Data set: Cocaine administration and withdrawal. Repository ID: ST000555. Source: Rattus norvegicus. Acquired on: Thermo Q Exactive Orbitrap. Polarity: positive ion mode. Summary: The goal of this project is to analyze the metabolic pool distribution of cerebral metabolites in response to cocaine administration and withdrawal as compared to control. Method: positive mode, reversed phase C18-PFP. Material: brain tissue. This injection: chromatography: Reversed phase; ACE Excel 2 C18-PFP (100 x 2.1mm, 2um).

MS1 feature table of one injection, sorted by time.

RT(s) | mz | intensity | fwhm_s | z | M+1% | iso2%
341 | 908.1 | 5.4e4 | 4 | - | - | -
341 | 591.3 | 5.0e4 | 10 | - | - | -
341 | 713.6 | 4.5e4 | 3 | - | - | -
341 | 661.6 | 4.5e4 | 3 | - | - | -
341 | 699.2 | 4.0e4 | 3 | - | - | -
341 | 338.3 | 3.5e4 | 8 | - | - | -
341 | 287.3 | 3.5e4 | 4 | - | - | -
341 | 432.3 | 3.2e4 | 2 | - | - | -
341 | 682.5 | 9.4e4 | 3 | - | - | -
341 | 652.5 | 8.1e4 | 2 | - | - | -
341 | 359.3 | 7.1e4 | 4 | - | - | -
341 | 602.3 | 7.0e4 | 3 | - | - | -
341 | 361.3 | 6.4e4 | 3 | - | - | -
341 | 663.7 | 5.8e4 | 1 | - | - | -
341 | 694.7 | 5.5e4 | 3 | - | - | -
341 | 614.8 | 5.4e4 | 4 | - | - | -
341 | 369.4 | 5.3e4 | 6 | - | - | -
341 | 413.1 | 5.1e4 | 2 | - | - | -
341 | 367.3 | 5.1e4 | 6 | - | - | -
341 | 693.4 | 4.2e4 | 6 | - | - | -
341 | 891.6 | 4.0e4 | 5 | - | - | -
341 | 753.4 | 3.9e4 | 5 | - | - | -
341 | 500.9 | 3.8e4 | 1 | - | - | -
341 | 654.5 | 3.5e4 | 7 | - | - | -
341 | 722.7 | 3.3e4 | 5 | - | - | -
341 | 827.7 | 3.2e4 | 8 | - | - | -
341 | 234.1 | 3.2e4 | 12 | - | - | -
341 | 495.4 | 3.2e4 | 6 | - | - | -
341 | 762.8 | 3.2e4 | 5 | - | - | -
341 | 585.2 | 3.1e4 | 11 | - | - | -
342 | 707.4 | 3.4e4 | 3 | - | - | -
342 | 424.2 | 1.2e5 | 2 | 1 | 37 | 15
342 | 470.2 | 7.7e4 | 2 | 1 | 50 | -
342 | 429.4 | 5.4e4 | 3 | - | - | -
342 | 605.6 | 4.6e4 | 7 | - | - | -
342 | 622.9 | 3.9e4 | 4 | - | - | -
342 | 476.3 | 3.7e4 | 8 | - | - | -
342 | 864.0 | 3.4e4 | 7 | - | - | -
342 | 430.3 | 3.3e4 | 3 | - | - | -
342 | 569.7 | 3.3e4 | 4 | - | - | -
